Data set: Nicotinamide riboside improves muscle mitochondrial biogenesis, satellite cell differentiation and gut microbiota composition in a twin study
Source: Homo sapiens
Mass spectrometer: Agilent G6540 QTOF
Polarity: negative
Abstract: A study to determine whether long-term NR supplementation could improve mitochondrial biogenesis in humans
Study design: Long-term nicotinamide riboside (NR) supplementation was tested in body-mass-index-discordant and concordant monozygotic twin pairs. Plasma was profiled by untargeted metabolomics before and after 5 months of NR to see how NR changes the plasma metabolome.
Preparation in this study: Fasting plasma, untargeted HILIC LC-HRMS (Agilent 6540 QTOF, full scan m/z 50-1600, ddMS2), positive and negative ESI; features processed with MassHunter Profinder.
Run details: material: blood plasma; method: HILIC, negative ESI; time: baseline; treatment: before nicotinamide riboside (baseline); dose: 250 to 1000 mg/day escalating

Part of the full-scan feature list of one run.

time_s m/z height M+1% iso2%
310 365.000 8.6e2 - -
310 613.000 8.6e2 - -
310 508.987 8.5e2 - -
310 506.993 8.5e2 - -
310 382.997 1.2e3 - -
310 386.994 9.7e2 - -
310 544.993 8.9e2 - -
310 462.998 8.6e2 - -
310 342.988 8.4e2 - -
310 289.010 8.3e2 - -
311 318.989 1.2e3 - -
311 376.989 1.2e3 - -
311 180.974 1.1e3 - -
311 316.993 9.3e2 - -
311 556.999 9.1e2 - -
311 460.997 8.3e2 - -
312 522.998 1.1e3 - -
312 508.995 1.0e3 - -
312 562.998 8.9e2 - -
312 242.989 8.7e2 - -
312 591.002 8.7e2 - -
312 624.994 8.5e2 - -
312 418.991 9.4e2 - -
312 228.992 9.2e2 - -
312 587.007 9.0e2 - -
312 524.992 8.6e2 - -
312 538.996 8.5e2 - -
312 542.988 8.3e2 - -
312 206.987 8.3e2 - -
312 304.993 8.2e2 - -
313 348.997 1.2e3 - -
313 454.996 1.0e3 - -
313 380.993 9.6e2 - -
313 637.005 9.4e2 - -
313 332.999 9.3e2 - -
313 674.994 8.7e2 - -
313 394.983 1.3e3 - -
313 306.999 1.2e3 - -
313 422.999 1.2e3 - -
313 515.001 1.2e3 - -
